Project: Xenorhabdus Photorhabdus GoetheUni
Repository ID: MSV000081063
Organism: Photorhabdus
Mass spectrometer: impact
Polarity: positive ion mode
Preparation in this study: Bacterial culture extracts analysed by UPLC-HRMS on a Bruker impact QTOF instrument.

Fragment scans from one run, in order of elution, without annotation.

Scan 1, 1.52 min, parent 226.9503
strong (>30%): 158.963
medium (5-30%): 95.116 108.986 119.943 126.090 130.064 134.096 141.004 159.038 160.966 170.097 196.162 198.840 225.231

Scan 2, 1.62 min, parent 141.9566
strong (>30%): 97.967 100.930 112.085 113.027 115.052 117.058 118.063 128.050 128.938 128.968
medium (5-30%): 101.036 106.045 130.969 134.062

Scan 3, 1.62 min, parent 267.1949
strong (>30%): 98.058 183.149 211.143 267.195
medium (5-30%): 99.061 110.058 138.126 139.038 141.101 156.997 166.122 181.084 197.118 212.147

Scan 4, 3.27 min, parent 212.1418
strong (>30%): 110.070
medium (5-30%): 95.057 98.058 109.074 111.071 122.070 123.053 124.085 126.100 138.126 169.109 176.119
weak (<5%): 114.089 129.100

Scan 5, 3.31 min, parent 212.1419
strong (>30%): 110.070 126.101
medium (5-30%): 123.054 127.106 129.101 169.109 169.788 176.119 190.132 196.130 199.118 202.812 210.129 212.144

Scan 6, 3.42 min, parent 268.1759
strong (>30%): 110.070 126.101 129.101 202.811 212.142 254.179
medium (5-30%): 111.074 169.109 179.121 190.133 210.131 231.125 242.197 252.231

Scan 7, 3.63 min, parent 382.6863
strong (>30%): 167.081 244.165
medium (5-30%): 102.053 129.101 147.112 185.092 195.076 196.060 217.133 259.074 323.200 341.682 342.183 382.686

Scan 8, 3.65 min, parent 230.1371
strong (>30%): 95.084 110.069 126.100 163.939 181.098 182.085 183.091 211.086 212.148 230.140
medium (5-30%): 129.102 155.091 210.138 220.806

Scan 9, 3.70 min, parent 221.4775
strong (>30%): 110.070 120.080
medium (5-30%): 105.032 106.037 121.063 121.082 126.100 146.100 165.055 166.057 190.133 191.119 212.145 219.113

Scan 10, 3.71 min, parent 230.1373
strong (>30%): 110.069 181.097 183.092
medium (5-30%): 95.083 111.072 120.078 126.101 129.100 132.044 145.929 146.059 158.096 168.078 230.137

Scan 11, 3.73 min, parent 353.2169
strong (>30%): 323.201
medium (5-30%): 101.069 110.070 129.100 169.132 302.188 309.202 323.702 324.206 331.716 344.704
weak (<5%): 120.079 298.680 309.706

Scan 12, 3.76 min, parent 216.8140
strong (>30%): 110.069 126.101 129.101
medium (5-30%): 105.032 111.072 120.079 123.054 169.108 169.789 176.119 197.141 199.120 210.127 216.815

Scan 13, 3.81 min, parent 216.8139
strong (>30%): 110.070 126.101 129.101
medium (5-30%): 105.032 111.072 120.080 169.108 169.789 176.118 183.118 197.138 199.118 210.129 216.815

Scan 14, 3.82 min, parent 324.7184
strong (>30%): 129.101 324.719
medium (5-30%): 110.069 126.101 197.140 231.123 261.187 291.156 302.207 310.722 311.223 315.715
weak (<5%): 155.092 169.108

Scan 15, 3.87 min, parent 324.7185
strong (>30%): 324.719
medium (5-30%): 110.070 126.101 129.101 197.140 261.187 291.156 302.208 310.721 311.222 316.207
weak (<5%): 268.176 275.185 315.714

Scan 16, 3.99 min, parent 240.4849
strong (>30%): 110.070
medium (5-30%): 95.058 112.086 126.101 181.076
weak (<5%): 97.074 99.089 109.060 109.073 111.074 122.070 140.080 185.104 217.107

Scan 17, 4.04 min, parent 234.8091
strong (>30%): 110.069 126.101 197.137 226.150 234.811
medium (5-30%): 101.022 130.085 134.096 140.083 187.786 190.133 199.119 210.137 232.207

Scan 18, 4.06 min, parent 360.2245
strong (>30%): 330.208 330.710
medium (5-30%): 316.211 331.212 338.722
weak (<5%): 110.070 126.101 224.133 280.182 309.197 316.711 339.223 351.712 352.213

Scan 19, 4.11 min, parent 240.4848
strong (>30%): 110.070 126.101 226.150 234.810
medium (5-30%): 112.085 120.079 179.123 183.125 197.122 197.136 216.819 217.152 224.132 235.145

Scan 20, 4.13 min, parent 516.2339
strong (>30%): 199.180 516.235
medium (5-30%): 129.100 148.060 201.123 211.144 217.119 227.175 244.129 306.134 310.168 314.170 512.225 514.270

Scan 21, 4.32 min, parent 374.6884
strong (>30%): 167.081 185.092 233.095 244.165
medium (5-30%): 102.053 104.051 129.101 147.111 215.085 217.133 226.154 245.128 245.149 245.167

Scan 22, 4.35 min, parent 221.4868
strong (>30%): 103.053 105.042 107.049 110.069 117.056 119.047 121.065 131.066 156.062 165.054 174.075 183.089 199.115 209.009

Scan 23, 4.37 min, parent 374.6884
strong (>30%): 167.081 185.092 233.095 244.165
medium (5-30%): 102.053 104.051 129.101 147.111 215.084 217.133 226.154 245.130 245.148 245.167

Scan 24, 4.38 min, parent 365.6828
strong (>30%): 110.069 116.069 120.080 129.101 166.051 185.165 223.155 244.167 251.149 263.104 317.711 331.707 332.209 337.218

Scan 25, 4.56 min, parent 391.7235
strong (>30%): 130.049 147.075 200.139
medium (5-30%): 126.054 141.101 155.117 183.113 183.149 201.123 201.142 211.143 228.134 248.124 308.197

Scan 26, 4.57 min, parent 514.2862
strong (>30%): 229.155 267.110
medium (5-30%): 110.070 116.069 120.080 129.101 169.134 183.149 211.144 213.124 244.131 244.166 245.127 268.114

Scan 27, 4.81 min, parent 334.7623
strong (>30%): 114.090 142.085 185.164 213.160 326.244
medium (5-30%): 115.093 143.089 201.123 212.102 214.164 229.154 230.197 327.248 334.762

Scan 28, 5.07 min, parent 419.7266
strong (>30%): 230.113
medium (5-30%): 116.069 133.060 149.023 155.080 183.149 213.087 217.134 231.115 245.129 252.133 337.223 365.218 399.202

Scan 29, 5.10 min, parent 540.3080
strong (>30%): 200.139 215.139
medium (5-30%): 201.142 216.142 228.134 308.196 316.187 417.740 418.241 426.745 537.303
weak (<5%): 183.113 427.247 540.308

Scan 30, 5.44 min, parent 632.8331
strong (>30%): 244.129
medium (5-30%): 147.075 217.133 245.130 261.123 337.223 360.192 365.218 376.187 609.339 610.343 632.835
weak (<5%): 215.136 229.153

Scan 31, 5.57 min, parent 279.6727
strong (>30%): 110.069 114.096 116.070 120.078 135.118 146.058 161.010 168.202 171.147 201.051 218.068 221.140 223.157 236.106

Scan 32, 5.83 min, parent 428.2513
strong (>30%): 263.138 297.186 298.176 360.191 397.243
medium (5-30%): 130.064 169.133 197.128 199.108 296.196 314.149 369.250 395.266 398.248

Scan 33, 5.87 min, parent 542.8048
strong (>30%): 263.138 360.191
medium (5-30%): 116.069 215.138 229.153 230.113 244.130 245.115 296.195 326.209 331.160 361.194 437.737 438.236

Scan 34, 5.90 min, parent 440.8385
strong (>30%): 213.160 326.244
medium (5-30%): 116.069 136.075 142.085 185.165 229.154 235.143 327.247 334.762 383.228 439.328 440.840
weak (<5%): 399.203

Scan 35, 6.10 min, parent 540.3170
strong (>30%): 116.070 120.080 215.139 229.154 244.129 245.131 342.180
medium (5-30%): 121.084 129.101 136.075 183.149 195.112 211.146 245.111

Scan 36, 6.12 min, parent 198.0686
strong (>30%): 142.158 154.065 181.075 182.083
medium (5-30%): 98.058 112.955 129.056 130.063 169.075 170.081 173.030 180.101 183.086 198.069

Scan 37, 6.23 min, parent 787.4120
strong (>30%): 116.069 136.074 211.145 215.138 217.133 229.153 230.113 244.128 245.117 473.277 474.277
medium (5-30%): 183.150 187.107 376.194

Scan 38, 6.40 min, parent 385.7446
strong (>30%): 120.079 132.100 171.149 184.139 199.144 342.181
medium (5-30%): 188.143 197.129 198.137 229.154 277.155 296.197 298.213 324.190

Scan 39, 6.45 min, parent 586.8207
strong (>30%): 116.070 219.112 229.154 236.140 245.114 326.206
medium (5-30%): 120.079 211.146 230.159 231.122 244.126 259.118 264.135 327.210

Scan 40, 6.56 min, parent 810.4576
strong (>30%): 360.191
medium (5-30%): 244.128 263.139 361.195 440.250 791.445 792.445 810.460
weak (<5%): 245.131 362.196 370.212 459.260 566.332 662.387

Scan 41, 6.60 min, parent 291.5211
strong (>30%): 110.070 126.101 249.167 258.833 282.190
medium (5-30%): 157.064 190.131 237.147 244.139 256.169 258.169 259.168 282.857 288.191

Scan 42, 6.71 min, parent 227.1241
strong (>30%): 144.043
medium (5-30%): 95.084 100.929 101.951 103.052 105.043 116.048 118.064 118.941 121.065 130.064 135.944 145.929 181.096

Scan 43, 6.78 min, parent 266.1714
strong (>30%): 95.085 103.052 107.084 115.055 117.069 122.058 137.022 143.072 146.928 167.062 211.134 221.004 225.089 266.170

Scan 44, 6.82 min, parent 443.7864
strong (>30%): 308.161 443.787
medium (5-30%): 137.022 225.123 309.162 435.273
weak (<5%): 110.069 115.085 172.144 220.061 251.140 422.763 423.264 441.295

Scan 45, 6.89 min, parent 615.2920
strong (>30%): 319.142
medium (5-30%): 110.070 116.069 133.086 153.102 183.149 188.092 211.143 215.140 229.154 229.181 244.128 320.144 321.149

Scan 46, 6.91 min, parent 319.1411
strong (>30%): 139.084 212.200
medium (5-30%): 103.053 128.060 148.059 152.056 155.144 157.081 165.063 172.110 178.035 212.140 233.088 276.084

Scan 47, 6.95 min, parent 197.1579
strong (>30%): 106.990 107.050 112.954 117.932 120.080 135.044 135.943 150.091 154.071 164.107 166.113 192.138
medium (5-30%): 128.947 193.139

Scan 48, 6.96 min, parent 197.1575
strong (>30%): 95.084 98.057 105.068 107.049 107.084 114.955 117.933 124.967 128.948 135.041 137.068 154.073 180.099 192.137

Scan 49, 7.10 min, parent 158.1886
strong (>30%): 115.054 117.069 124.967
medium (5-30%): 98.947 103.941 106.062 110.069 112.968 116.055 119.085 128.058 129.067 131.068 155.058

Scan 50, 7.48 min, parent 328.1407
strong (>30%): 105.068 208.101 268.126 298.132
medium (5-30%): 103.074 141.960 167.059 186.123 189.905 238.112 239.209 245.118 269.117 271.132

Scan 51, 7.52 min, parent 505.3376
strong (>30%): 199.181 227.175 279.171
medium (5-30%): 116.069 120.078 133.085 166.090 229.152 261.140 265.119 280.174 297.158 340.259 505.333

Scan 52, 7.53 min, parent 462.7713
strong (>30%): 462.770
medium (5-30%): 177.112 229.155 248.161 261.166 334.695 335.702 383.224 424.271 435.983 441.301 443.234 455.308 459.197

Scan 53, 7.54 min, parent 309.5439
strong (>30%): 95.084 110.069 126.099 136.075 152.070
medium (5-30%): 108.077 116.015 124.074 126.125 169.076 192.140 243.172 292.192 293.193

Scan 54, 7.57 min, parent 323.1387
strong (>30%): 117.068 137.070 165.066
medium (5-30%): 110.059 115.054 160.110 166.069 192.973 201.089 213.069 238.111 268.122 298.133 320.260

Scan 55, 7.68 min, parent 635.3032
strong (>30%): 116.069 357.180
medium (5-30%): 133.084 232.131 233.128 261.123 358.184 376.186 520.245
weak (<5%): 279.136 329.188 359.187 492.249 521.240

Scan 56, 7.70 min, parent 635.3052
strong (>30%): 116.069 357.180
medium (5-30%): 133.085 146.092 233.129 261.123 358.184 376.186 520.244
weak (<5%): 102.065 153.098 168.104 177.114 329.188

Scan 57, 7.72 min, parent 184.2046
strong (>30%): 97.098 97.967 118.940 184.208
medium (5-30%): 97.936 100.931 113.959 115.052 117.938 118.964 126.966 127.974 128.935 182.084

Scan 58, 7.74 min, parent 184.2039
strong (>30%): 97.099 97.967 115.053 118.943 126.965 128.935 184.204
medium (5-30%): 96.935 100.932 101.947 113.963 114.968 116.970 120.031

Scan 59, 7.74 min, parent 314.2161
strong (>30%): 110.069 126.101 208.052 226.064 282.053 285.040
medium (5-30%): 105.066 109.100 167.156 169.111 239.031 239.187 254.058 271.061

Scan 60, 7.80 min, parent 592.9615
strong (>30%): 136.074 339.261 592.960
medium (5-30%): 102.065 133.085 137.077 177.112 228.233 235.155 307.101 586.959 587.291 589.346 589.841

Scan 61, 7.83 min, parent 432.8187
strong (>30%): 142.084 213.159 326.243 327.245
medium (5-30%): 114.089 185.165 214.165 326.744 426.311 427.318 429.230 432.817
weak (<5%): 149.022 328.246

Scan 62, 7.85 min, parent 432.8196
strong (>30%): 114.090 142.085 185.164 213.159 326.243 327.245 432.817
medium (5-30%): 214.163 326.742 426.312 427.311 429.742
weak (<5%): 384.264 429.236

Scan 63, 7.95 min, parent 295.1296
strong (>30%): 126.101 139.085 148.073 239.977 295.132
medium (5-30%): 109.105 121.097 135.077 150.984 155.055 168.090 186.016 188.011 253.153

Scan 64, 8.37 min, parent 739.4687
strong (>30%): 739.471
medium (5-30%): 133.085 177.111 257.152 473.275 479.319 592.404 593.406
weak (<5%): 102.066 109.074 124.080 146.093 221.138 546.398

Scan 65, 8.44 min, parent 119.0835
strong (>30%): 115.053
medium (5-30%): 99.947 101.947 104.063 109.943 116.061 117.069 119.083
weak (<5%): 113.036 115.121

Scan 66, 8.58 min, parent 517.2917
strong (>30%): 257.153 258.157 261.146
medium (5-30%): 259.162 262.149 279.137 279.157
weak (<5%): 171.080

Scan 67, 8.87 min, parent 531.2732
strong (>30%): 119.084
medium (5-30%): 102.066 109.074 120.087 124.079 131.086 133.064 133.085 146.093 147.101 153.101 177.111 263.128
weak (<5%): 138.095

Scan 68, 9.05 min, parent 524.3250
strong (>30%): 275.161
medium (5-30%): 276.165 293.172

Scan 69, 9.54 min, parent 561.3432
strong (>30%): 267.195 289.177 290.180 291.183 427.250 427.751
medium (5-30%): 268.198 292.185 307.187 308.191 428.251 437.255 437.755 438.256

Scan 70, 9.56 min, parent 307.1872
strong (>30%): 267.171 267.196
medium (5-30%): 95.084 105.072 107.083 115.035 130.069 222.115 225.142 229.123 261.150 268.199 279.162 288.233

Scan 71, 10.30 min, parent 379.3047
strong (>30%): 377.201 377.706
medium (5-30%): 110.952 115.967 145.018 157.082 174.003 188.993 223.132 247.243 281.103 334.152 339.291 368.198

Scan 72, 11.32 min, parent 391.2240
strong (>30%): 391.222
medium (5-30%): 98.983 107.965 121.032 133.083 140.067 184.888 236.957 283.288
weak (<5%): 107.045 112.082 187.080 194.119 309.143

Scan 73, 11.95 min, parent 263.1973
strong (>30%): 98.983 123.075 129.986 130.063 156.078 181.085 183.091 195.102 197.115 211.131 225.147 230.191 241.109 261.132

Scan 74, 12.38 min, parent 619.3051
strong (>30%): 619.306
medium (5-30%): 119.084 120.088 601.294
weak (<5%): 129.053 133.063 304.258 311.166 312.170 337.306 485.232 598.329 602.298 603.299

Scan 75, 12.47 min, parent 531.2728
strong (>30%): 119.084
medium (5-30%): 120.087 133.063 141.113 263.127
weak (<5%): 107.084 135.080 151.039 255.138 531.275

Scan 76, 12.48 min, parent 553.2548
strong (>30%): 119.084 553.255
medium (5-30%): 120.087
weak (<5%): 121.091 133.064 134.067 135.077 263.126 264.131 419.185 420.184 532.275 533.283 550.631

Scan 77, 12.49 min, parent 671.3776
strong (>30%): 141.112
medium (5-30%): 112.085 119.084 142.115 531.273
weak (<5%): 98.070 133.063 263.127 397.202 532.277

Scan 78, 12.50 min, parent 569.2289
strong (>30%): 569.229
medium (5-30%): 158.965 226.951
weak (<5%): 129.986 133.082 160.111 177.112 185.080 296.863 362.929 371.230 372.232 409.208 437.191

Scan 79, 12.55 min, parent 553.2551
strong (>30%): 553.254
medium (5-30%): 119.084 120.087 122.990 141.112 157.085 158.963 226.952 243.946 353.268 371.224 550.632 551.356 551.632

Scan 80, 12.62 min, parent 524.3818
strong (>30%): 239.237 313.273 359.245 359.747 360.241
medium (5-30%): 95.083 240.130 241.127 314.276 331.279 360.743 405.217 461.239 479.250

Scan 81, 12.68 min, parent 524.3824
strong (>30%): 107.964 129.986 141.112 239.235 327.202 328.205 353.266
medium (5-30%): 177.106 226.955 306.894 320.863 359.239 360.242 468.972

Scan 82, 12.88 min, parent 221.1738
strong (>30%): 95.084 96.936 97.061 114.948 131.084
medium (5-30%): 100.072 105.067 107.085 109.099 113.940 121.064 145.100 155.974 159.945

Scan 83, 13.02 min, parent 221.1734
strong (>30%): 95.085 96.936 97.945 114.948 137.964 155.973
medium (5-30%): 97.061 109.967 119.059 121.100 124.942 140.983 149.133 169.939

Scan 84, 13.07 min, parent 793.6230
strong (>30%): 221.175 250.177
medium (5-30%): 178.120 206.151 220.167 222.179 251.182 266.172 362.302 408.309
weak (<5%): 136.072 150.088 248.161 267.177

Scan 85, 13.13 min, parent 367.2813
strong (>30%): 365.305
medium (5-30%): 95.083 102.071 107.965 132.103 135.114 151.095 158.963 175.144 180.005 184.890 255.084 363.194 367.280

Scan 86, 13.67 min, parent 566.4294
strong (>30%): 267.267 341.303 387.276 387.777 388.275
medium (5-30%): 255.142 342.311 388.775 389.276 415.238 433.244 507.280 508.284 566.429

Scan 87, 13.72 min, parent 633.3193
strong (>30%): 119.083 226.950 633.322
medium (5-30%): 120.087 140.069 158.965 294.940 362.926 580.315 612.353 631.478
weak (<5%): 133.063 141.113 220.132

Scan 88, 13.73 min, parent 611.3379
strong (>30%): 119.084 183.175 329.235 609.337
medium (5-30%): 107.084 120.090 129.987 135.080 184.175 184.890 283.264 381.302 415.257 545.213

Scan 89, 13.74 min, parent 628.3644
strong (>30%): 119.084 120.085 129.987 226.953 268.133 381.302 625.302 626.302
medium (5-30%): 107.965 131.104 157.092 158.962 184.890 579.323

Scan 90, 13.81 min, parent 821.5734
strong (>30%): 112.085 119.084 141.112
medium (5-30%): 120.087 142.114 226.951 681.471 682.473 722.499 723.500
weak (<5%): 98.069 133.063 146.095 679.458

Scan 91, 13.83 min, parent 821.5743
strong (>30%): 112.085 119.084 141.112
medium (5-30%): 98.070 142.115 681.472 682.475 722.498 723.503
weak (<5%): 120.087 133.064 146.095 413.328 679.456
